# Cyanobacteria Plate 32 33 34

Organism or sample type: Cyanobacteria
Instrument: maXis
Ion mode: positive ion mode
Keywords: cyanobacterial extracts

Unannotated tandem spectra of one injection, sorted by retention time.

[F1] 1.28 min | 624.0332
minor (4-15%): 475.9965, 289.9457, 558.0072, 395.9655, 291.9397, 415.9735, 269.9721, 624.0403, 371.9686, 269.9412, 477.9835, 393.9678
major (15-50%): 540.0054
dominant (50-100%): 622.0296

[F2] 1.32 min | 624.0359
minor (4-15%): 455.9848, 351.9583, 475.9902, 558.0132, 540.0094, 331.9516, 393.9691, 624.0279, 287.9446, 413.9727, 289.9494, 334.9633
major (15-50%): 477.9913
dominant (50-100%): 622.0289

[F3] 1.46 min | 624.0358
minor (4-15%): 477.9924, 269.9412, 455.9862, 393.9714, 311.9513, 351.9565, 475.9898, 558.0166, 145.9963, 292.9187, 415.9731, 243.9365
major (15-50%): 540.0060
dominant (50-100%): 622.0311

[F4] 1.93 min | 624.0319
minor (4-15%): 475.9908, 558.0111, 415.9758, 331.9524, 413.9789, 477.9879, 291.9358, 457.9963, 478.9950, 624.0388, 245.9337, 329.9598
major (15-50%): 540.0065
dominant (50-100%): 622.0304

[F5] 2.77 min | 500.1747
major (15-50%): 389.0898, 298.0063, 212.9899, 385.0947, 300.0056, 270.0137, 272.0091, 229.9997, 387.0923, 163.1001, 243.0207
dominant (50-100%): 242.0171, 244.0149, 383.0949

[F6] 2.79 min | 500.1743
major (15-50%): 298.0072, 389.0883, 387.0927, 300.0053, 212.9910, 385.0945, 270.0124, 214.9879, 272.0110, 383.0956, 228.0031, 163.0995
dominant (50-100%): 242.0170, 244.0149

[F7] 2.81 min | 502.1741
major (15-50%): 385.0948, 272.0106, 298.0069, 383.0955, 389.0896, 229.9995, 212.9896, 387.0919, 214.9884, 228.0019
dominant (50-100%): 242.0179, 244.0155, 300.0060, 270.0111

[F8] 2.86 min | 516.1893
minor (4-15%): 245.0188
major (15-50%): 270.0127, 385.0945, 214.9892, 298.0074, 272.0100, 300.0044, 383.0959, 212.9910, 403.1048, 401.1063, 163.0993
dominant (50-100%): 244.0163, 242.0176

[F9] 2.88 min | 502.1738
minor (4-15%): 245.0189
major (15-50%): 272.0093, 385.0957, 214.9883, 270.0119, 300.0055, 212.9910, 387.0906, 389.0890, 298.0079, 383.0968, 163.0992
dominant (50-100%): 244.0161, 242.0177

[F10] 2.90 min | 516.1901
minor (4-15%): 163.0994, 245.0195
major (15-50%): 272.0107, 212.9911, 300.0062, 270.0128, 383.0968, 298.0078, 214.9896, 403.1049, 401.1070
dominant (50-100%): 244.0166, 242.0184, 385.0949

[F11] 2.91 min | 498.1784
minor (4-15%): 387.0909, 198.9741
major (15-50%): 297.2031, 241.1405, 383.0949, 298.0062, 212.9889, 240.1336, 244.0159, 270.0115
dominant (50-100%): 498.1784, 496.1797, 194.1290, 242.0173

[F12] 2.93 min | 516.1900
minor (4-15%): 163.0993, 245.0191
major (15-50%): 214.9893, 385.0945, 300.0055, 272.0105, 212.9912, 383.0965, 270.0127, 298.0075, 403.1049, 401.1076
dominant (50-100%): 242.0183, 244.0165

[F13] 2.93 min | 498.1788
minor (4-15%): 242.0174, 195.1328, 252.2076, 126.0664, 200.9734, 127.0734, 298.2068, 198.9731
major (15-50%): 297.2043, 240.1337, 241.1414
dominant (50-100%): 498.1792, 496.1804, 194.1288

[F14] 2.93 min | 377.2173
minor (4-15%): 223.1694, 139.1067, 133.1052, 107.0480, 175.1057, 359.2063, 129.0678, 138.0504, 345.1810, 209.1156, 278.1745
major (15-50%): 377.2189, 375.3326
dominant (50-100%): 137.0446

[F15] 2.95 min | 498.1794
minor (4-15%): 200.9720, 127.0733, 126.0661, 252.2061, 195.1346, 242.0179, 244.0145, 198.9760
major (15-50%): 241.1418, 297.2042, 240.1357
dominant (50-100%): 498.1784, 194.1291, 496.1792

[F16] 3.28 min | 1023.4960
major (15-50%): 1023.4980, 1003.4846, 1005.4785, 481.1349, 395.2610, 210.1316, 212.1388
dominant (50-100%): 209.1284, 480.1309, 181.1341, 242.0171, 1021.4930, 244.0158, 478.1342

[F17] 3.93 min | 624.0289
minor (4-15%): 540.0132, 310.1976, 338.1013, 624.0347, 477.9901, 475.9940, 415.9746
dominant (50-100%): 622.0283

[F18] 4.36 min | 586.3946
minor (4-15%): 293.2460, 116.0720, 410.3134, 247.2431, 177.1250, 275.2365, 183.1751, 109.1015, 165.1615, 568.3846, 237.2249, 219.2090
major (15-50%): 409.3152
dominant (50-100%): 408.3119

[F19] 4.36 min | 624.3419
minor (4-15%): 415.9727, 393.9752, 540.0054, 269.9460, 540.9942, 622.3470, 413.9709, 558.0188, 477.9987, 455.9893, 331.9535, 245.9367, 290.9324
dominant (50-100%): 622.0298

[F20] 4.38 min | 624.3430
minor (4-15%): 291.9413, 540.0141, 331.9511, 475.9913, 477.9878, 455.9883, 558.0184, 289.9451, 413.9685, 125.9895
dominant (50-100%): 622.0292

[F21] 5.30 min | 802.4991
minor (4-15%): 626.3855, 442.2107, 799.5374, 337.1011, 210.1106, 590.3602
major (15-50%): 302.1551, 645.4062, 644.3934, 592.3792
dominant (50-100%): 802.5016

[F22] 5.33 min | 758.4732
trace (0-4%): 233.1861
minor (4-15%): 754.5144, 755.5178
dominant (50-100%): 758.4747

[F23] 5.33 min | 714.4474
trace (0-4%): 710.4835, 711.4987, 712.7852
dominant (50-100%): 714.4475

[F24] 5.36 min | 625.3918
minor (4-15%): 623.0332, 359.2187, 622.4379, 349.9619, 541.0132, 540.0013, 289.9388, 455.9899, 558.0124, 199.0906
major (15-50%): 622.0284
dominant (50-100%): 625.3925

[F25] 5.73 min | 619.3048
major (15-50%): 540.0120, 233.1925, 604.4070, 393.9737, 411.9818, 289.9348, 477.9917, 133.0841, 455.9834, 148.0826, 558.0204, 287.9420
dominant (50-100%): 619.3065, 603.4124

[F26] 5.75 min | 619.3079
major (15-50%): 603.4108, 477.9944, 455.9754, 375.3015, 499.3620, 351.9642, 413.9695, 558.0138, 395.9568, 393.9731, 234.1888
dominant (50-100%): 540.0049, 619.3055, 233.1936

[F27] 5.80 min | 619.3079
major (15-50%): 603.4091, 277.2096, 267.9395, 331.9509, 125.9904, 558.0052, 604.4068, 121.0650, 477.9869, 475.9847, 352.9529, 393.9733
dominant (50-100%): 619.3093

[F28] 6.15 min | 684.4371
minor (4-15%): 341.3070, 597.3302, 680.4741
dominant (50-100%): 684.4353

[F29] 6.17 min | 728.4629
minor (4-15%): 641.3507, 724.5065, 547.3248, 725.5065
dominant (50-100%): 728.4655

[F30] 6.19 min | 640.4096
minor (4-15%): 365.1288, 186.0894, 215.0892, 553.2952
dominant (50-100%): 640.4122

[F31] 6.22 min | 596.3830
minor (4-15%): 509.2698
major (15-50%): 155.0645
dominant (50-100%): 596.3832

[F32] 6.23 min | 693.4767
minor (4-15%): 691.5208
dominant (50-100%): 693.4764

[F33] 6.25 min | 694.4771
minor (4-15%): 385.1751, 691.5244
dominant (50-100%): 694.4777

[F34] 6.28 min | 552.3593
minor (4-15%): 385.1780, 254.0988, 171.0587, 337.1027, 188.0651, 425.2117, 199.0957, 127.0374
major (15-50%): 465.2437
dominant (50-100%): 552.3602

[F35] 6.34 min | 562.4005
minor (4-15%): 393.2173
dominant (50-100%): 562.4003

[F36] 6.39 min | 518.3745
minor (4-15%): 172.0939
dominant (50-100%): 518.3730

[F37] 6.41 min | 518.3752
minor (4-15%): 172.0939, 454.1674, 472.1814
dominant (50-100%): 518.3747

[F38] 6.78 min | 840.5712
minor (4-15%): 837.5765
dominant (50-100%): 840.5720

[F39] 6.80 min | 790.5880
minor (4-15%): 591.3569, 592.3766, 177.1093, 773.5681, 134.0918
major (15-50%): 133.0856
dominant (50-100%): 790.5886

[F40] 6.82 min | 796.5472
trace (0-4%): 792.5964, 267.0648, 794.5872
minor (4-15%): 134.0933
dominant (50-100%): 796.5453

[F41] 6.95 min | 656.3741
minor (4-15%): 177.1116, 641.4844, 415.2525, 221.1395
major (15-50%): 133.0859, 460.2834
dominant (50-100%): 459.2803

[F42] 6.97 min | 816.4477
minor (4-15%): 249.0706, 274.1019, 216.0603, 177.0464, 160.0336, 746.4316, 636.3988, 331.1357
major (15-50%): 330.1273, 744.4262, 745.4253, 631.3597
dominant (50-100%): 816.4467, 630.3564

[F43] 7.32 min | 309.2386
minor (4-15%): 178.0576, 195.0669
major (15-50%): 150.0264, 177.0543
dominant (50-100%): 149.0231

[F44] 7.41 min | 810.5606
minor (4-15%): 592.3554
dominant (50-100%): 810.5603

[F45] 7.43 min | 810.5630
minor (4-15%): 808.4807
dominant (50-100%): 810.5622

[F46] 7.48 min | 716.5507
minor (4-15%): 177.1119, 175.0967, 700.5297
major (15-50%): 133.0841, 503.3069, 504.3069
dominant (50-100%): 716.5500

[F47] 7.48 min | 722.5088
minor (4-15%): 720.5222, 134.0909, 495.3698
dominant (50-100%): 722.5085

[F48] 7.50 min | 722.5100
trace (0-4%): 719.5638, 505.3133, 495.3730, 718.5523, 285.1703, 267.1690
dominant (50-100%): 722.5103

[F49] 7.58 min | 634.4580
trace (0-4%): 437.2327, 329.1665
dominant (50-100%): 634.4580

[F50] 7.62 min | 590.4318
minor (4-15%): 254.1071
dominant (50-100%): 590.4329

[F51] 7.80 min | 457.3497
trace (0-4%): 133.0902
dominant (50-100%): 457.3489

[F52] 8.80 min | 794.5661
minor (4-15%): 790.6224, 615.5100
dominant (50-100%): 794.5698

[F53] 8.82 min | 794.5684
minor (4-15%): 791.6219
dominant (50-100%): 794.5659

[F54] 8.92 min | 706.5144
minor (4-15%): 702.5648
dominant (50-100%): 706.5146

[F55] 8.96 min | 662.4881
minor (4-15%): 641.5021
dominant (50-100%): 662.4849

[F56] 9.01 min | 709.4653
minor (4-15%): 301.2088, 135.1175
dominant (50-100%): 709.4659

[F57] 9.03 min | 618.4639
minor (4-15%): 539.9987, 244.0145, 477.9883, 393.9739, 413.9883
dominant (50-100%): 618.4597

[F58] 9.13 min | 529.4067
minor (4-15%): 172.0933
dominant (50-100%): 529.4069

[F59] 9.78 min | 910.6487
minor (4-15%): 906.6965, 907.7015
dominant (50-100%): 910.6503

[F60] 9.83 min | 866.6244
minor (4-15%): 863.6737
major (15-50%): 862.6580
dominant (50-100%): 866.6239

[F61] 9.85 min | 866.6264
minor (4-15%): 862.6821, 863.6755
dominant (50-100%): 866.6246

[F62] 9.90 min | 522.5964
minor (4-15%): 270.3160
dominant (50-100%): 522.5970

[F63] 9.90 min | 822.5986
trace (0-4%): 177.1171
minor (4-15%): 818.6364, 549.4946
dominant (50-100%): 822.5992

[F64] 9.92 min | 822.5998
minor (4-15%): 549.4843, 550.4820, 571.4791, 239.2359
dominant (50-100%): 822.5971

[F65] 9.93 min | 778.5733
minor (4-15%): 413.2627, 776.3928, 184.8889, 774.6115, 337.1057
major (15-50%): 393.2981
dominant (50-100%): 778.5718

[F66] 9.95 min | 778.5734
minor (4-15%): 149.0233, 259.1851, 371.3082, 774.6212
major (15-50%): 413.2647
dominant (50-100%): 778.5736, 393.2971

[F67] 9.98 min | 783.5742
minor (4-15%): 414.2687, 395.3072, 301.1403, 415.2736, 189.0137, 281.1708
major (15-50%): 394.3019
dominant (50-100%): 393.2971, 413.2671

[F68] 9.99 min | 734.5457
trace (0-4%): 413.2668, 731.5898
minor (4-15%): 730.5871
dominant (50-100%): 734.5460

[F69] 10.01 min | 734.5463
trace (0-4%): 730.6037, 731.5972
minor (4-15%): 413.2657
dominant (50-100%): 734.5480

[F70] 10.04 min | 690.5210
trace (0-4%): 413.2637, 190.9034, 608.4814
minor (4-15%): 301.1429
dominant (50-100%): 690.5231

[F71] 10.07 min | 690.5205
trace (0-4%): 608.4886, 413.2620
dominant (50-100%): 690.5197

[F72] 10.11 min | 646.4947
trace (0-4%): 643.5417
minor (4-15%): 172.0961, 255.0955, 173.0993, 644.5212
major (15-50%): 254.0988
dominant (50-100%): 646.4933

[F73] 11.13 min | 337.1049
minor (4-15%): 335.1860
dominant (50-100%): 337.1070

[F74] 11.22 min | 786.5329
minor (4-15%): 663.4595, 123.0920, 126.1047, 551.3354, 495.2571, 686.4370
major (15-50%): 125.0836
dominant (50-100%): 124.0866

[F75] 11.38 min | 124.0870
minor (4-15%): 122.0923
dominant (50-100%): 124.0867

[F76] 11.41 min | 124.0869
major (15-50%): 123.0909
dominant (50-100%): 124.0867

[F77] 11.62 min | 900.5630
minor (4-15%): 841.5460, 581.2806
major (15-50%): 537.2467, 503.2401, 626.2726, 607.2515, 566.2471, 900.5568, 539.2564, 885.5472, 521.2523
dominant (50-100%): 565.2443, 538.2572, 625.2677

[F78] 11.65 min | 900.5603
minor (4-15%): 886.5612, 581.2756, 504.2457, 606.2430
major (15-50%): 537.2466, 900.5621, 539.2569, 566.2445, 607.2532, 626.2614
dominant (50-100%): 625.2663, 538.2568, 565.2441, 503.2428

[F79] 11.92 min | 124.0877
dominant (50-100%): 124.0875, 123.0910

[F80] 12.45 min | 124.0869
minor (4-15%): 122.0883
dominant (50-100%): 124.0866

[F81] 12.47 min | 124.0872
minor (4-15%): 122.0953
dominant (50-100%): 124.0868
